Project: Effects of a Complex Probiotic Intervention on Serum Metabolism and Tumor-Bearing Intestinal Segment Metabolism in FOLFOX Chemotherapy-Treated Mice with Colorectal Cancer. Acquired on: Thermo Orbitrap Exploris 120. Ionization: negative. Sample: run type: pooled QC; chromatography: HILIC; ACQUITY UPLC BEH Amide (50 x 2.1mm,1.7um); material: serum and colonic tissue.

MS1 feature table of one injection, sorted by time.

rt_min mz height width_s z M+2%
3.45 781.859 6.7e4 6 - -
3.45 752.838 6.4e4 4 - -
3.45 664.417 6.3e4 3 - -
3.45 344.957 5.9e4 13 - -
3.45 507.925 5.0e4 5 - -
3.45 858.804 4.7e4 4 - -
3.45 887.825 3.1e4 8 - -
3.46 217.002 6.4e5 27 - -
3.46 646.875 8.9e4 5 - -
3.46 581.912 8.9e4 5 - -
3.46 310.934 8.8e4 4 - -
3.46 940.805 7.8e4 3 - -
3.46 140.972 7.2e4 5 - -
3.46 822.861 6.7e4 6 - -
3.46 132.867 6.1e4 5 - -
3.46 793.839 5.5e4 5 - -
3.46 376.905 5.5e4 3 - -
3.46 283.255 5.4e4 4 - -
3.46 846.824 5.3e4 4 - -
3.46 613.889 5.1e4 3 - -
3.46 235.973 4.7e4 8 - -
3.46 1034.793 4.5e4 3 - -
3.46 813.838 3.9e4 3 - -
3.46 498.900 3.6e4 3 - -
3.46 960.807 3.4e4 4 - -
3.46 552.892 3.2e4 4 - -
3.46 805.822 3.1e4 3 - -
3.46 228.931 3.1e4 4 - -
3.46 699.857 2.9e4 5 - -
3.46 127.897 2.5e4 6 - -
3.48 130.087 1.9e5 13 - -
3.48 131.034 1.1e5 10 - -
3.48 171.065 8.9e4 3 - -
3.48 695.892 8.4e4 6 - -
3.48 593.893 6.6e4 3 - -
3.48 580.903 6.4e4 5 - -
3.48 875.842 5.3e4 6 - -
3.48 666.871 4.5e4 5 - -
3.48 126.904 4.4e4 7 - -
3.48 188.939 4.3e4 6 - -
3.48 590.430 3.4e4 3 - -
3.48 203.022 3.0e4 10 - -
3.48 384.949 2.8e4 15 - -
3.49 194.905 9.1e4 18 - -
3.49 164.977 5.0e4 6 - -
3.49 578.449 3.5e4 5 - -
3.49 321.146 2.9e4 12 - -
3.49 293.113 2.7e4 5 - -
3.49 945.866 2.7e4 4 - -
3.50 182.988 9.6e4 9 - -
3.50 305.248 5.6e4 24 - -
3.50 626.936 3.2e4 8 - -
3.50 202.026 2.8e4 11 - -
3.51 286.059 1.3e6 3 - -
3.51 239.076 4.2e5 3 - -
3.51 368.062 2.8e5 3 - -
3.51 683.099 4.1e4 24 - -
3.51 659.920 2.4e4 8 - -
3.52 173.081 1.3e5 2 - -
3.52 173.092 9.9e4 4 - -
3.52 258.070 2.8e4 4 - -
3.54 121.029 3.8e5 4 - -
3.54 341.108 3.6e5 3 - -
3.54 404.103 1.5e5 3 - -
3.54 146.957 4.0e4 7 - -
3.55 290.019 9.1e5 2 - -
3.55 249.996 3.9e5 4 - -
3.55 259.129 4.0e4 6 - -
3.56 393.083 5.2e4 4 - -
3.56 696.929 3.1e4 9 - -
3.58 215.092 2.6e4 2 - -
3.59 147.962 4.9e4 17 - -
3.59 230.103 3.1e4 3 - -
3.60 224.023 3.9e5 3 - -
3.60 217.119 8.2e4 3 - -
3.60 200.053 5.9e4 13 - -
3.60 146.958 5.2e4 8 - -
3.60 630.959 4.8e4 9 - -
3.60 146.958 3.5e4 4 - -
3.60 577.969 3.0e4 9 - -
3.60 429.992 2.6e4 14 - -
3.60 606.940 2.3e4 7 - -
3.61 173.009 5.8e4 3 - -
3.61 548.955 5.0e4 15 - -
3.61 614.929 4.0e4 10 - -
3.61 495.964 3.4e4 13 - -
3.63 159.066 4.8e4 4 - -
3.63 108.093 4.7e4 3 - -
3.63 146.973 3.7e4 9 - -
3.63 162.939 3.7e4 15 - -
3.64 657.320 2.0e5 2 1 -
3.65 203.028 2.5e5 17 1 -
3.65 661.040 8.3e4 6 1 -
3.65 150.030 6.9e4 5 - -
3.65 683.021 5.0e4 6 1 -
3.65 743.043 4.2e4 6 - -
3.65 313.930 4.0e4 13 - -
3.65 706.983 2.4e4 5 - -
3.65 495.169 2.2e4 4 - -
3.67 601.019 4.9e4 5 - -
3.67 165.005 4.1e4 5 - -
3.67 445.130 3.6e4 5 - -
3.67 187.061 3.2e4 4 - -
3.67 345.068 2.9e4 4 - -
3.68 415.146 3.5e4 3 - -
3.68 157.050 3.4e4 3 - -
3.68 519.016 3.2e4 6 - -
3.68 259.118 2.8e4 3 - -
3.68 595.010 2.6e4 5 - -
3.69 115.003 5.6e5 3 - -
3.69 497.034 4.1e4 5 - -
3.69 747.087 4.0e4 5 1 -
3.69 677.013 3.3e4 5 - -
3.69 167.931 3.3e4 13 - -
3.69 637.078 2.7e4 5 - -
3.69 453.045 2.7e4 5 - -
3.69 769.069 2.4e4 5 - -
3.71 118.051 3.0e5 15 - -
3.71 413.052 1.2e5 7 1 -
3.71 249.046 1.1e5 8 - -
3.71 495.055 9.1e4 7 - -
3.71 473.073 9.0e4 7 1 -
3.71 579.037 7.5e4 6 1 -
3.71 559.121 6.6e4 4 - -
3.71 577.057 6.6e4 6 1 -
3.71 267.071 6.2e4 3 - -
3.71 555.076 5.6e4 6 1 -
3.71 581.103 5.1e4 5 - -
3.71 309.067 4.9e4 11 - -
3.71 499.100 4.7e4 4 - -
3.71 641.124 3.7e4 4 - -
3.71 663.105 3.1e4 5 - -
3.71 665.084 3.0e4 5 - -
3.71 429.025 2.9e4 5 - -
3.71 511.029 2.9e4 5 - -
3.71 723.126 2.7e4 4 - -
3.71 417.097 2.6e4 5 - -
3.71 829.090 2.5e4 5 - -
3.71 687.066 2.5e4 4 - -
3.71 698.996 2.3e4 5 - -
3.71 593.031 2.2e4 5 - -
3.71 476.048 2.2e4 5 - -
3.72 104.035 9.7e4 3 - -
3.72 391.070 9.1e4 6 - -
3.72 331.049 7.9e4 6 - -
3.72 477.118 7.2e4 4 - -
3.72 395.115 4.2e4 8 - -
3.72 371.041 3.8e4 5 - -
3.72 289.038 2.3e4 5 - -
3.72 563.168 2.2e4 6 - -
3.73 231.042 1.8e5 8 - -
3.73 215.032 1.4e5 3 - -
3.74 298.113 8.7e5 3 1 -
3.74 284.098 8.4e5 3 1 -
3.74 127.051 6.1e5 3 1 5
3.74 182.022 3.7e5 3 - -
3.74 135.029 3.2e5 4 - -
3.74 227.064 3.2e5 10 - -
3.74 128.035 2.4e5 4 - -
3.74 154.062 2.2e5 4 - -
3.74 164.038 1.8e5 3 - -
3.74 480.121 1.7e5 3 - -
3.74 146.059 1.4e5 3 - -
3.74 173.092 9.2e4 4 - -
3.74 566.169 8.7e4 3 - -
3.74 236.104 7.2e4 5 - -
3.74 562.124 7.0e4 3 - -
3.74 115.040 6.9e4 4 - -
3.74 163.024 6.8e4 4 - -
3.74 481.007 6.1e4 4 - -
3.74 218.139 5.8e4 3 - -
3.74 253.055 5.4e4 5 - -
3.74 200.032 5.3e4 4 - -
3.74 487.176 5.2e4 6 - -
3.74 504.082 5.2e4 3 - -
3.74 648.172 5.2e4 3 - -
3.74 283.028 4.8e4 3 - -
3.74 173.009 4.6e4 4 - -
3.74 588.150 4.5e4 3 - -
3.74 130.050 4.2e4 6 - -
3.74 652.217 3.9e4 3 - -
3.74 413.103 3.8e4 3 - -
3.74 502.103 3.2e4 3 - -
3.74 188.103 2.9e4 4 - -
3.74 245.113 2.8e4 6 - -
3.74 563.009 2.7e4 3 - -
3.74 144.028 2.5e4 3 - -
3.75 118.050 1.8e6 3 1 -
3.75 89.024 1.7e6 3 1 -
3.75 104.035 1.6e6 3 1 -
3.75 573.217 1.1e6 3 - -
3.75 161.045 1.0e6 13 - -
3.75 171.006 9.9e5 3 - -
3.75 256.094 9.0e5 3 - -
3.75 318.095 8.6e5 3 - -
3.75 402.163 7.9e5 3 1 -
3.75 131.046 5.2e5 3 - -
3.75 101.024 4.5e5 3 - -
3.75 398.119 3.9e5 3 1 -
3.75 319.089 3.8e5 3 1 -
